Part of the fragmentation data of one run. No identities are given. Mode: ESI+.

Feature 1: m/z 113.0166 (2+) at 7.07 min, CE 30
less abundant, 5 to 25%: 89.5026 / 91.5046 / 100.5098
abundant, over 25%: 80.9954 / 90.0006 / 92.0058 / 92.5033 / 101.0109 / 101.5086 / 113.0166

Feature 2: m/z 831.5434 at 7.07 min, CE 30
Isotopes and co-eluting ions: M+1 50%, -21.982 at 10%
low abundance, up to 5%: 831.1255 / 831.8697 / 831.9566
abundant, over 25%: 831.5421

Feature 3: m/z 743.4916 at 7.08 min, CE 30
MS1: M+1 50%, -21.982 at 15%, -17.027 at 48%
low abundance, up to 5%: 184.0734 / 306.2778 / 308.2943
abundant, over 25%: 743.4910

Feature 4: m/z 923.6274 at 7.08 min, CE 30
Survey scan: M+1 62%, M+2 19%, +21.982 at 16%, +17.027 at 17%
low abundance, up to 5%: 102.6274
abundant, over 25%: 923.6259

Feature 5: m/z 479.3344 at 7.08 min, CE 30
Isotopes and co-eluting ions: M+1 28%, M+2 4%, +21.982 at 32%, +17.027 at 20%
low abundance, up to 5%: 257.2264
abundant, over 25%: 479.3340

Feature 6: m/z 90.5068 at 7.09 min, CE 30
low abundance, up to 5%: 50.9267 / 72.0809 / 78.9990
abundant, over 25%: 44.0495

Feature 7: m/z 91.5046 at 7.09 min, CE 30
abundant, over 25%: 48.3552 / 49.5962 / 55.5620 / 70.7641 / 89.0018

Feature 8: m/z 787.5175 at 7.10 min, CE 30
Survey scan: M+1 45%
low abundance, up to 5%: 124.0869 / 184.0731
abundant, over 25%: 787.5164

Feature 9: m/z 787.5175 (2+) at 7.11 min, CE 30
low abundance, up to 5%: 790.5263
less abundant, 5 to 25%: 184.0732
abundant, over 25%: 789.5229

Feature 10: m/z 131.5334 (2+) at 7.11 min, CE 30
less abundant, 5 to 25%: 78.9989 / 88.0042 / 91.5046 / 111.5218 / 112.0178 / 131.5334
abundant, over 25%: 86.0964 / 90.5069 / 99.5121 / 111.0201

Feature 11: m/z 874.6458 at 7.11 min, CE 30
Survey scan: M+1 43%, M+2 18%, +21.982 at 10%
low abundance, up to 5%: 312.2975
less abundant, 5 to 25%: 133.0858
abundant, over 25%: 311.2942

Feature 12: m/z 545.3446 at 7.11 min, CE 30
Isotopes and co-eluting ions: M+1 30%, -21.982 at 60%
low abundance, up to 5%: 81.0696 / 89.0597 / 95.0854 / 307.2635
abundant, over 25%: 545.3411

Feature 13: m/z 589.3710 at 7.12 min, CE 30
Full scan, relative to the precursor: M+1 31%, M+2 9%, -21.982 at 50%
low abundance, up to 5%: 81.0698 / 89.0598 / 95.0853 / 306.2795 / 307.2614
abundant, over 25%: 589.3658

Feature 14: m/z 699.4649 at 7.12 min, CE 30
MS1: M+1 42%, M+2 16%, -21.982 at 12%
low abundance, up to 5%: 699.1445 / 699.2108 / 699.7859
abundant, over 25%: 699.4651

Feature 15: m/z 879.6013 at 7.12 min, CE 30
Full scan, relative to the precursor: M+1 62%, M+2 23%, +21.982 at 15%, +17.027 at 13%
low abundance, up to 5%: 879.1492 / 879.2402 / 879.9595 / 880.0490
abundant, over 25%: 879.5997

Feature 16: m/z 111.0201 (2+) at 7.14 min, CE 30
less abundant, 5 to 25%: 69.9935 / 83.9967 / 88.0042 / 91.5045 / 115.9639 / 138.9798
abundant, over 25%: 78.9989 / 90.5068 / 99.5121 / 111.0201

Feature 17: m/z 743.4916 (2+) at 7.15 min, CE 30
low abundance, up to 5%: 746.5011
less abundant, 5 to 25%: 184.0732
abundant, over 25%: 745.4969

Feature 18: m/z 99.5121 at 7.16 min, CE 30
abundant, over 25%: 58.0287 / 58.0654 / 69.0334 / 72.0808 / 82.0648 / 83.0859

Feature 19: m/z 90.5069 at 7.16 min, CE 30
low abundance, up to 5%: 41.9408 / 88.0042
less abundant, 5 to 25%: 72.0808
abundant, over 25%: 44.0495

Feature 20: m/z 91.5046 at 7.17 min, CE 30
abundant, over 25%: 44.0496 / 52.0115 / 58.0177

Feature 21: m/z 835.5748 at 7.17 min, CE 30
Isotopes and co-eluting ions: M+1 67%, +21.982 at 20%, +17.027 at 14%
low abundance, up to 5%: 173.0783
abundant, over 25%: 835.5740

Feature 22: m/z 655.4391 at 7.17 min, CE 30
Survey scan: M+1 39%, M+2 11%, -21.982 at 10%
low abundance, up to 5%: 655.1477 / 655.2068 / 655.6691 / 655.7280
abundant, over 25%: 655.4382

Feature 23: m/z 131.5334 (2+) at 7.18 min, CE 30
less abundant, 5 to 25%: 78.9989 / 86.0964 / 88.0042 / 91.5046 / 111.5218 / 112.0178 / 131.5334
abundant, over 25%: 90.5069 / 99.5121 / 111.0201

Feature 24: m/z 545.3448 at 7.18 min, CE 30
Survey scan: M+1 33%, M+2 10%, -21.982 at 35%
low abundance, up to 5%: 81.0696 / 89.0596 / 95.0850 / 307.2637
abundant, over 25%: 545.3405

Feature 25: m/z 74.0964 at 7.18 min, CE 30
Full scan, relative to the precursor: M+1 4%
low abundance, up to 5%: 46.0651
abundant, over 25%: 74.0964

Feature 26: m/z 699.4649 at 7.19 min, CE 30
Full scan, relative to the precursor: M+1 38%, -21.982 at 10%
low abundance, up to 5%: 699.1439 / 699.2108 / 699.7849
abundant, over 25%: 699.4647

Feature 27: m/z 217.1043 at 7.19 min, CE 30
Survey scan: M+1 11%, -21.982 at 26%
low abundance, up to 5%: 217.1595 / 217.1931
abundant, over 25%: 217.1045

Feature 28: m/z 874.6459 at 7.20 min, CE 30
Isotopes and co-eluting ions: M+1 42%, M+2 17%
low abundance, up to 5%: 312.2975
less abundant, 5 to 25%: 133.0858
abundant, over 25%: 311.2942

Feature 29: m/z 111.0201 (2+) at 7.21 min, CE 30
less abundant, 5 to 25%: 83.9968 / 88.0042 / 91.0089 / 91.5045 / 115.9640 / 138.9799
abundant, over 25%: 78.9989 / 90.5069 / 99.5122 / 111.0202

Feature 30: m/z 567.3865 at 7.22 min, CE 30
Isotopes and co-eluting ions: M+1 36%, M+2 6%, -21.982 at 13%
low abundance, up to 5%: 63.0437
abundant, over 25%: 567.3859

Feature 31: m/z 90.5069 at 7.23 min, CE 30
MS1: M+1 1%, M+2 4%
less abundant, 5 to 25%: 72.0807
abundant, over 25%: 44.0495

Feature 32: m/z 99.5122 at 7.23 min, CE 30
abundant, over 25%: 44.9140 / 58.0290 / 69.0335 / 72.0807 / 83.0856

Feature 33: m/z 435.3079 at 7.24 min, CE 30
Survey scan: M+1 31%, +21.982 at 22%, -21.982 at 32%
low abundance, up to 5%: 57.0701 / 89.0597 / 133.0857 / 257.2261
abundant, over 25%: 435.3079

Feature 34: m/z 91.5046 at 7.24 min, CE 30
abundant, over 25%: 41.1849 / 41.8978 / 46.2758 / 50.4083 / 53.3308

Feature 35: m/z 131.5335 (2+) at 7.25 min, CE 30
less abundant, 5 to 25%: 78.9989 / 86.0963 / 88.0042 / 91.5045 / 111.5217 / 112.0177 / 131.5333
abundant, over 25%: 90.5068 / 99.5121 / 111.0201

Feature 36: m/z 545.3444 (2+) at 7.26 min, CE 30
low abundance, up to 5%: 307.2629 / 785.4144 / 1066.6874 / 1067.6636
abundant, over 25%: 545.3392

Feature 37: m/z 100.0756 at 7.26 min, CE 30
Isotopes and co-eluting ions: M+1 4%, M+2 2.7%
low abundance, up to 5%: 59.0604
abundant, over 25%: 100.0756

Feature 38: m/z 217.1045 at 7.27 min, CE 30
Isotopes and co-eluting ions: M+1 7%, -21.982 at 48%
low abundance, up to 5%: 135.9263
abundant, over 25%: 217.1043

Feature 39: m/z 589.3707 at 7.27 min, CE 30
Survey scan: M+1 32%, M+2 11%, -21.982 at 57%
low abundance, up to 5%: 81.0694 / 87.0436 / 89.0596 / 95.0848 / 283.2619 / 306.2784 / 307.2614 / 309.2773 / 311.2914
abundant, over 25%: 589.3660

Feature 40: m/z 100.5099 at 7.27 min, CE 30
less abundant, 5 to 25%: 60.0443
abundant, over 25%: 59.0604

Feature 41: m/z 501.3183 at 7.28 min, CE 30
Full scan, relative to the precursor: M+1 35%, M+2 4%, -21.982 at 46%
low abundance, up to 5%: 81.0697 / 89.0597 / 307.2630
abundant, over 25%: 501.3146

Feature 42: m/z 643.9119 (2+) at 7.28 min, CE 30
less abundant, 5 to 25%: 310.2820 / 785.4125 / 829.4368 / 1005.5731 / 1049.6583 / 1093.6869 / 1137.7230
abundant, over 25%: 309.2787 / 961.5165 / 962.5202

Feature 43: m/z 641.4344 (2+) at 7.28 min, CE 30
low abundance, up to 5%: 175.0967 / 622.6131 / 623.6137
less abundant, 5 to 25%: 133.0859 / 155.0703 / 177.1118 / 310.2821 / 626.4203
abundant, over 25%: 309.2786

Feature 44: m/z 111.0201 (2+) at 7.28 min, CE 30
less abundant, 5 to 25%: 69.9936 / 83.9967 / 88.0042 / 91.5046 / 115.9640 / 138.9800
abundant, over 25%: 78.9989 / 90.5069 / 99.5121 / 111.0201

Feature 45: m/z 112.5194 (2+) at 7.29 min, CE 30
less abundant, 5 to 25%: 84.9944 / 92.0059 / 92.5033 / 101.5085 / 112.5190 / 117.9595
abundant, over 25%: 79.9967 / 89.0019 / 91.5046 / 100.5099

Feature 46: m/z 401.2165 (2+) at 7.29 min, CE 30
low abundance, up to 5%: 459.2670 / 648.2858 / 648.4252
less abundant, 5 to 25%: 139.9879 / 353.6769 / 373.6929 / 647.4225
abundant, over 25%: 352.6783 / 353.1799 / 373.1915

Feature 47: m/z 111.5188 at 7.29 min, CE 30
less abundant, 5 to 25%: 69.9936 / 84.9944 / 89.0019 / 91.0087 / 98.0000
abundant, over 25%: 42.0338 / 78.9989 / 79.9966 / 83.9967 / 88.0042

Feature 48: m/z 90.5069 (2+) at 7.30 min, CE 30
less abundant, 5 to 25%: 72.0806 / 111.9665
abundant, over 25%: 44.0495

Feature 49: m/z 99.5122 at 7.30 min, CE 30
abundant, over 25%: 55.0542 / 69.0335 / 72.0807 / 83.0852

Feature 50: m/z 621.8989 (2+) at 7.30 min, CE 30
less abundant, 5 to 25%: 133.0860 / 310.2819 / 785.4135 / 961.5292 / 1005.6303 / 1049.6609 / 1093.6837
abundant, over 25%: 309.2786 / 917.4897 / 918.4943

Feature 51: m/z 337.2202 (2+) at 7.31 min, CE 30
less abundant, 5 to 25%: 82.0777 / 83.0855 / 93.0697 / 97.1014 / 107.0854 / 121.1012 / 123.1167
abundant, over 25%: 81.0698 / 95.0854 / 109.1010

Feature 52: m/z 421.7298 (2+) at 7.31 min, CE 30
low abundance, up to 5%: 374.1929 / 648.2885 / 648.4283
less abundant, 5 to 25%: 139.9878 / 353.6772 / 373.6932 / 647.4210
abundant, over 25%: 352.6782 / 353.1800 / 373.1915

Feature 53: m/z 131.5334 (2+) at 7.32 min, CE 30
less abundant, 5 to 25%: 69.9935 / 78.9989 / 88.0042 / 91.0087 / 91.5045 / 111.5217 / 112.0177
abundant, over 25%: 90.5068 / 99.5121 / 111.0200

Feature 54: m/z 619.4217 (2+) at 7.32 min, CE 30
low abundance, up to 5%: 311.2931 / 604.4708 / 921.0606
less abundant, 5 to 25%: 133.0859 / 155.0700 / 177.1120 / 310.2820 / 601.4362 / 787.4305
abundant, over 25%: 309.2787

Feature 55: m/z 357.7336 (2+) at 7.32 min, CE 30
less abundant, 5 to 25%: 83.0856 / 121.1014 / 221.1031 / 564.3331
abundant, over 25%: 81.0698 / 82.0780 / 95.0854 / 109.1014 / 115.9638 / 338.1745

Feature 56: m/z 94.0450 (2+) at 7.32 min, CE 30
less abundant, 5 to 25%: 53.0185 / 62.5243 / 74.0325 / 83.0378 / 114.5582
abundant, over 25%: 62.0238 / 71.0290 / 73.5317 / 82.5370 / 94.0450

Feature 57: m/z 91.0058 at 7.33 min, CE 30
abundant, over 25%: 69.6094 / 78.9989 / 84.4892

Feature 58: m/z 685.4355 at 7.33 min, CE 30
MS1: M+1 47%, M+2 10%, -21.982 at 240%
low abundance, up to 5%: 282.2796
abundant, over 25%: 685.4351

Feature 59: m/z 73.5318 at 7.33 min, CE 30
less abundant, 5 to 25%: 56.6582 / 57.0700 / 71.0291 / 73.5321
abundant, over 25%: 46.0651 / 56.0496 / 62.0237

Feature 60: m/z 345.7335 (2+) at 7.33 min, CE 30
less abundant, 5 to 25%: 97.1013
abundant, over 25%: 81.0699 / 83.0856 / 85.1012 / 95.0855 / 109.1011 / 123.1168 / 243.0161 / 257.0316 / 411.2023

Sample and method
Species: Lacticaseibacillus casei
Mass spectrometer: Thermo Orbitrap Exploris 120
Treatment: hydrogen peroxide oxidative stress
Genotype: evolved strain
Time: 2 hours
Method: positive ion mode, reversed phase
Material: bacterial cells
Medium: MRS
Dose: 1.5 mM
Project: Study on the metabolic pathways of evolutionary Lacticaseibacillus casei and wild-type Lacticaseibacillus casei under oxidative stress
